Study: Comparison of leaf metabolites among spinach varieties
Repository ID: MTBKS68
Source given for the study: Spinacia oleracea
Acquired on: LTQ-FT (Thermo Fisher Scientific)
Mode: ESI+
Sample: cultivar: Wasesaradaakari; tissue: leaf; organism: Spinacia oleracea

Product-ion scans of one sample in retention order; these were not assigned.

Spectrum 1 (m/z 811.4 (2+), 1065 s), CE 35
736.8:100 680.5:52 737.5:30 788.5:19 1165.6:18 723.0:14 1164.7:11 666.2:11 679.8:9 794.0:8 1222.5:8 728.0:7 1066.6:7 667.0:6 1221.5:4 1166.6:4 1065.5:3 994.6:3 995.6:3 308.2:2 1223.6:2 793.2:2

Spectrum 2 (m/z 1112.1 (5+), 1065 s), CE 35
1361.0:100 1445.4:78 1478.3:41 1356.6:17 1083.5:12 1898.6:11 1343.3:11 1439.1:10 1089.1:10 1862.9:8 1863.9:8 611.8:8 1092.7:8 1354.1:7 1318.9:7 1008.5:6 1282.0:6 1439.9:6 1446.2:6 1318.2:6 1080.0:6 1463.2:6

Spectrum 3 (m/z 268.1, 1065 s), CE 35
222.1:100 249.9:76

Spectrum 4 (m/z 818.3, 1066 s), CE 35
786.5:100 736.3:67 777.8:44 679.9:25 801.1:25 737.1:18 379.1:18 744.5:16 680.5:16 665.8:13 722.3:13 808.3:11 687.5:10 788.2:9 506.0:8 688.5:8 730.4:7 628.8:7 590.0:7 571.3:7 679.0:6 572.5:6

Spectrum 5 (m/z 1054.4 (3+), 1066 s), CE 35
1032.9:100 1026.8:38 1029.2:34 1000.1:24 1038.9:24 991.6:23 1023.6:23 945.6:20 1006.4:19 1019.9:19 1013.8:17 1444.0:15 993.8:14 1020.7:13 990.6:12 1435.8:11 979.0:11 1023.0:10 1009.2:10 972.5:10 1027.8:10 1412.1:9

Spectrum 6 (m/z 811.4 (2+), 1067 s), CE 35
736.9:100 680.2:40 1165.6:16 788.2:11 722.8:10 666.3:9 681.0:9 793.8:7 1222.5:6 1164.6:6 728.1:6 1066.4:5 788.8:5 723.4:5 1166.6:4 1221.7:3 738.0:3 1065.5:3 667.1:3 995.4:3 994.4:2 1223.7:2

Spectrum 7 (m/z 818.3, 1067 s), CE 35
786.4:100 736.3:68 777.6:49 679.9:36 378.9:18 744.3:16 572.5:14 722.7:13 571.2:12 800.0:12 666.1:11 590.3:10 764.2:10 800.9:8 745.0:6 795.9:6 808.7:6 755.9:5 735.4:5 415.1:5 802.5:4 509.2:4

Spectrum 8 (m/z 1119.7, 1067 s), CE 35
1096.6:100 1082.8:22 812.1:20 1097.9:20 690.7:14 1020.3:12 1103.7:11 482.5:9 809.0:9 1075.5:7 956.9:6 1022.9:5 718.0:5 665.3:4 757.4:2 796.7:2

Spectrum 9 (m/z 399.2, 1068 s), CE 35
237.1:100 163.2:64 131.2:23 201.2:18 390.2:10 219.2:7 148.2:6 161.2:6 229.1:5 381.2:4 341.8:3 218.6:3 205.3:3 235.4:2 301.1:2 273.1:2

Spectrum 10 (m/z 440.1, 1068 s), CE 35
422.1:100 423.1:11

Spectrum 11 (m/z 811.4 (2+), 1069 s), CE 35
736.9:100 680.5:46 788.4:18 1165.5:15 666.2:11 679.8:11 793.6:11 722.7:10 1222.5:9 1164.7:8 1066.4:5 738.0:5 723.4:4 727.9:4 1166.5:4 666.9:4 995.4:3 994.5:3 681.4:3 1221.5:3 308.2:2 1065.4:2

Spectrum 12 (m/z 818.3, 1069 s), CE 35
786.3:100 736.3:45 679.8:31 777.9:30 800.9:26 787.0:22 379.0:17 572.8:13 666.0:12 808.3:10 737.0:10 642.4:8 472.0:8 722.7:8 455.3:7 778.6:7 571.2:7 800.2:5 791.4:4 688.0:4 728.0:4 744.4:4

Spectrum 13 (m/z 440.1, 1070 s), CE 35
422.1:100 423.1:9

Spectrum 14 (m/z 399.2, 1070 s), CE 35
237.1:100 163.2:64 131.2:21 219.1:14 201.1:11 381.0:10 251.1:8 389.7:5 267.3:5 148.3:5 189.1:5 284.1:4 205.3:4 355.7:4 228.1:4 243.3:3 326.0:3 333.7:3 301.7:3 350.1:3 161.4:3 275.2:3

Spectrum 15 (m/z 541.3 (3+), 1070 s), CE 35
736.5:100 491.4:13 509.7:9 680.1:5 426.2:4 525.5:4 497.8:4

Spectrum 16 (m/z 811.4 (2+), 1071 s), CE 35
736.7:100 680.5:46 737.5:29 788.6:19 679.9:19 666.5:17 1165.5:17 722.8:14 793.7:8 1164.5:8 1222.6:7 1066.5:7 723.6:6 1166.4:5 995.4:4 1065.7:4 727.6:4 794.5:4 728.5:4 1223.6:3 1221.7:3 802.2:3

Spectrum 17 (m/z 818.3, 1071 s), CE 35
786.5:100 736.4:67 777.8:47 679.6:38 801.1:20 680.5:19 379.0:18 687.7:15 743.6:13 472.2:13 744.4:12 590.6:11 665.7:10 572.3:10 722.4:10 308.2:10 572.9:9 666.4:8 727.9:7 795.5:7 671.1:6 609.8:6

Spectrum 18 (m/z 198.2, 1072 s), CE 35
83.3:100 97.3:79 107.2:77 121.2:65 93.2:63 69.3:63 81.2:54 95.2:54 100.0:53 111.3:40 180.3:39 79.3:31 114.2:30 128.3:25 181.3:22 96.4:20 125.3:19 156.2:17 152.2:12 142.0:8 85.1:8 170.1:5

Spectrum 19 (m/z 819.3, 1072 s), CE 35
786.7:100 736.7:70 680.5:51 778.6:43 744.9:36 801.2:36 777.7:22 787.4:22 679.7:18 722.8:13 809.7:9 775.1:8 666.7:8 737.6:8 665.7:8 642.3:7 795.8:7 748.0:6 681.3:5 656.8:5 308.4:5 590.2:5

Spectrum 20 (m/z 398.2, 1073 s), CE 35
295.1:100 236.2:35 201.1:28 219.1:23 389.0:19 353.5:17 380.1:15 328.7:14 318.3:11 182.9:10 311.2:9 375.5:9 381.2:9 366.3:9 184.1:8 258.3:8 330.5:8 231.2:8 171.1:7 372.6:7 340.2:7 362.2:7

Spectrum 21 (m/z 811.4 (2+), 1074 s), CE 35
736.8:100 680.4:50 737.5:30 1165.5:21 666.2:18 722.8:16 788.3:14 679.8:12 1066.4:9 1166.6:9 1164.5:8 793.8:8 1222.5:7 723.5:6 727.7:6 666.9:5 793.1:5 789.0:5 681.4:4 1065.4:4 1221.5:4 728.5:4

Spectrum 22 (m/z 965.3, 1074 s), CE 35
946.1:100 951.7:84 752.1:38 812.9:24 947.8:24 511.1:17 739.6:15 735.7:10 833.2:8 870.6:7 868.3:5

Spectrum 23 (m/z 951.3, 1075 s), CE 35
916.7:100 845.2:59 933.7:57 868.2:27 755.5:19 862.5:18 389.3:13 901.4:10 637.9:9 775.0:7 299.0:5 741.2:5

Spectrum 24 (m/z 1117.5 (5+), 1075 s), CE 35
1367.8:100 1444.9:69 1477.9:32 1311.0:27 1445.7:24 1363.4:17 1439.0:15 1342.8:14 1090.6:12 1036.7:10 1899.2:10 1094.5:10 1088.9:9 1063.4:9 1368.6:9 1898.1:9 1315.3:8 1863.8:8 1966.6:8 1318.0:7 1331.3:6 1198.8:6

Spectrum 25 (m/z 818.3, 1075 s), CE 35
777.8:100 786.3:92 736.5:72 679.8:48 379.0:28 744.4:24 722.3:23 800.7:20 666.2:18 787.0:15 801.6:14 751.0:13 396.6:11 688.2:11 743.3:11 669.0:9 472.4:9 572.3:8 573.0:7 737.4:7 294.1:7 769.3:7

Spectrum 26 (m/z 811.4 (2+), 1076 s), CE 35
736.7:100 680.3:68 737.5:32 788.4:22 1165.5:22 723.0:17 666.4:17 1164.5:9 793.9:9 1166.5:8 1222.6:7 1066.4:6 1065.5:5 727.8:5 1221.6:5 728.5:4 681.4:4 665.7:4 995.5:4 793.3:4 722.4:4 994.4:3

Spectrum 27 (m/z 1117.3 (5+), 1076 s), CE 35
1368.2:100 1445.6:87 1478.4:28 1336.3:24 1363.7:18 1311.8:15 1089.1:13 1343.5:12 1094.6:10 1318.4:10 625.9:10 1091.0:9 1899.4:8 1444.7:8 1898.4:8 1863.4:7 1350.4:7 1360.9:6 1439.6:6 1303.5:5 1036.7:5 1069.2:5

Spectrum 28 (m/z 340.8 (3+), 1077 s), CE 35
461.4:100 325.6:24 475.2:10 438.4:9 452.2:7 331.6:7 452.8:4 403.0:4 447.4:4 396.7:3 316.0:2

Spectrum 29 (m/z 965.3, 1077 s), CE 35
633.3:100 700.8:76 947.4:67 408.2:47 761.4:33 610.9:22 722.6:17 729.6:15 649.6:14

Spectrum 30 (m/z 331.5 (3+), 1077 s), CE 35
461.4:100 316.3:29 447.3:22 475.3:21 322.2:18 315.6:14 396.8:12 438.4:11 424.3:10 306.3:9 447.9:4 437.6:3 452.2:3 452.8:2 402.6:2
